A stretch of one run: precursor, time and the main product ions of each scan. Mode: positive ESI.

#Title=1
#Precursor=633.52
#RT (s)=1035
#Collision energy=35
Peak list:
597.40 | 100
607.02 | 40
593.83 | 39
620.98 | 30
611.01 | 28
603.49 | 22
610.33 | 21
600.03 | 20
619.63 | 19
613.99 | 15

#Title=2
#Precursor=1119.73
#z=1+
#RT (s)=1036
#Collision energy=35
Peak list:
957.29 | 100
1093.27 | 99
1091.78 | 67
460.05 | 65
1093.99 | 50

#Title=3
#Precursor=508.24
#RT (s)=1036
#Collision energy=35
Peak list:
490.06 | 100
469.54 | 64
499.35 | 46
440.66 | 43
416.65 | 42
419.80 | 40
478.06 | 35
277.21 | 32
406.73 | 32
404.84 | 30

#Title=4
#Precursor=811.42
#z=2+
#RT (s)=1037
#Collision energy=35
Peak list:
736.99 | 100
680.45 | 46
788.53 | 18
1165.49 | 18
666.20 | 15
722.98 | 14
736.27 | 11
679.78 | 8
1222.54 | 7
1164.47 | 7

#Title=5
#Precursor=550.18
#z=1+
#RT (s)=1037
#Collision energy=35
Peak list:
532.27 | 100
417.07 | 89
399.15 | 79
536.40 | 75
388.19 | 69
531.03 | 69
537.97 | 47
488.16 | 44
386.53 | 41
540.68 | 40

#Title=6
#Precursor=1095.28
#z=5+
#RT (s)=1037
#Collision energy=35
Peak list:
1340.24 | 100
1426.96 | 70
1335.74 | 35
1459.89 | 29
597.97 | 11
1304.39 | 9
1066.29 | 9
1420.90 | 9
490.70 | 7
1328.80 | 7

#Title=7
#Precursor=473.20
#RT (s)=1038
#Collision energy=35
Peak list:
229.26 | 100
455.23 | 43
429.13 | 34
393.23 | 24
408.85 | 21
411.32 | 19
333.21 | 16
358.13 | 15
463.90 | 14
244.65 | 13

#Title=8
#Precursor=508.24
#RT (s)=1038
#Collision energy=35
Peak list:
490.13 | 100
277.17 | 43
495.82 | 31
440.98 | 24
361.06 | 21
498.18 | 19
415.50 | 19
459.89 | 15
471.19 | 15
462.43 | 15

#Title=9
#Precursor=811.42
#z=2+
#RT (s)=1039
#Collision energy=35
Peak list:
736.82 | 100
680.18 | 52
788.47 | 23
737.52 | 22
666.29 | 20
680.93 | 20
1165.55 | 18
722.81 | 15
793.64 | 9
728.10 | 8

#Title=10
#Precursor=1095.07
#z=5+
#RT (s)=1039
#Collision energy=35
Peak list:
1340.35 | 100
1427.48 | 41
1426.70 | 26
1459.82 | 21
1335.51 | 16
1336.19 | 15
1421.00 | 13
1460.59 | 12
597.83 | 10
1066.88 | 7

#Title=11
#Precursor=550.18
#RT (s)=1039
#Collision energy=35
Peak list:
532.16 | 100
537.67 | 89
532.82 | 81
417.09 | 42
485.96 | 40
437.29 | 35
399.24 | 28
499.27 | 26
513.36 | 24
467.94 | 24

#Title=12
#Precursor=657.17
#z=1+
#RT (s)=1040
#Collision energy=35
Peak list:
333.09 | 100
494.93 | 45
460.22 | 6
441.29 | 5

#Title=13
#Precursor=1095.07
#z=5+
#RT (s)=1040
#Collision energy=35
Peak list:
1426.72 | 100
1339.93 | 79
1335.53 | 36
1420.72 | 28
597.81 | 19
1459.58 | 14
980.55 | 12
1304.57 | 12
1066.66 | 10
1272.44 | 10

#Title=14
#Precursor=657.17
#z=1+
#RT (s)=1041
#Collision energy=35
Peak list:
333.16 | 100
495.05 | 51
441.17 | 6
460.26 | 3

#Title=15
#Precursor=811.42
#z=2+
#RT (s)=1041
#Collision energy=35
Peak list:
736.89 | 100
680.19 | 40
788.40 | 15
1165.59 | 14
666.37 | 13
680.90 | 13
722.81 | 11
1222.59 | 7
1164.72 | 6
793.60 | 6

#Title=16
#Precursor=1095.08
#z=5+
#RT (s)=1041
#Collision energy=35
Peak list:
1340.31 | 100
1427.27 | 59
1426.64 | 38
1460.17 | 28
598.03 | 20
1335.74 | 20
1421.09 | 19
1322.45 | 15
1068.95 | 13
1336.38 | 12

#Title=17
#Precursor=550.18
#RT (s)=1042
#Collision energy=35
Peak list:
485.80 | 100
456.36 | 56
532.28 | 56
509.05 | 52
338.80 | 44
523.30 | 38
540.53 | 38
506.26 | 34
417.11 | 33
177.13 | 28

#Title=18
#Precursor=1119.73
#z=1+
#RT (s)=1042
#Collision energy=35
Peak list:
585.36 | 100
360.17 | 73
1069.04 | 65
595.79 | 62
957.35 | 50
1084.10 | 48
667.41 | 22

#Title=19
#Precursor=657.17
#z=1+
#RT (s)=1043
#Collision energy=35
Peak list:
333.08 | 100
494.94 | 45
441.17 | 7
318.05 | 2

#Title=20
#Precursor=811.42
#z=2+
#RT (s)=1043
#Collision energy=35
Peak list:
736.82 | 100
680.27 | 48
737.50 | 24
788.51 | 18
1165.49 | 17
666.24 | 16
681.01 | 15
793.59 | 10
722.68 | 9
1164.50 | 9

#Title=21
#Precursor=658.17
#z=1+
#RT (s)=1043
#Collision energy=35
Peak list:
334.08 | 100
333.08 | 72
495.96 | 68
495.01 | 18
441.20 | 10
442.30 | 8

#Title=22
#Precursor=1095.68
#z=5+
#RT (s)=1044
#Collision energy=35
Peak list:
1340.23 | 100
1426.87 | 71
1335.93 | 42
1427.65 | 30
1460.47 | 21
1293.63 | 20
1068.98 | 17
1065.37 | 15
1459.86 | 11
1318.52 | 11

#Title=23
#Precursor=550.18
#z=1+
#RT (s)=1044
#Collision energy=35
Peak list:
532.06 | 100
532.82 | 89
509.15 | 71
527.79 | 57
537.62 | 51
444.63 | 36
388.28 | 30
456.23 | 30
522.86 | 29
493.46 | 28

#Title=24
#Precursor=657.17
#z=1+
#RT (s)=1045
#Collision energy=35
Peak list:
333.11 | 100
494.97 | 49
441.15 | 6

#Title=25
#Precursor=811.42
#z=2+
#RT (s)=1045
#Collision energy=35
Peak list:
736.91 | 100
680.40 | 63
788.46 | 23
666.25 | 14
1165.56 | 14
722.76 | 13
794.07 | 9
1164.70 | 7
1222.55 | 6
1066.45 | 5

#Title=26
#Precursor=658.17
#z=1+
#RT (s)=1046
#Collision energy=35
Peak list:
334.09 | 100
333.14 | 80
495.93 | 64
494.93 | 21
442.24 | 15
441.22 | 8
623.17 | 2
319.06 | 2

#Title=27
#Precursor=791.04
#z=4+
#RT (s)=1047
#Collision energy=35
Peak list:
775.23 | 100
1000.17 | 38
770.88 | 33
951.14 | 33
1010.55 | 27
963.51 | 25
768.13 | 16
1005.61 | 15
994.62 | 12
1000.80 | 12

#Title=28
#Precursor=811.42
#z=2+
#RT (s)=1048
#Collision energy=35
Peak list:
736.78 | 100
680.38 | 64
737.45 | 29
788.46 | 24
722.96 | 17
666.23 | 17
1165.59 | 16
793.59 | 13
1164.75 | 12
1222.57 | 10

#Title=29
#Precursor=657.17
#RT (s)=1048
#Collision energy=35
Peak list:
333.15 | 100
495.02 | 47
441.19 | 7
481.12 | 6
460.13 | 4

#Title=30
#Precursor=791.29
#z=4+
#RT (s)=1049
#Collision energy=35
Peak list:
775.24 | 100
963.68 | 41
951.27 | 28
1000.28 | 26
770.85 | 26
1010.70 | 23
1000.99 | 15
765.47 | 15
768.31 | 14
979.44 | 13

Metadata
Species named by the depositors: Spinacia oleracea
MS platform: LTQ-FT (Thermo Fisher Scientific)
This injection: organism: Spinacia oleracea; cultivar: Wasesaradaakari; tissue: leaf
Study: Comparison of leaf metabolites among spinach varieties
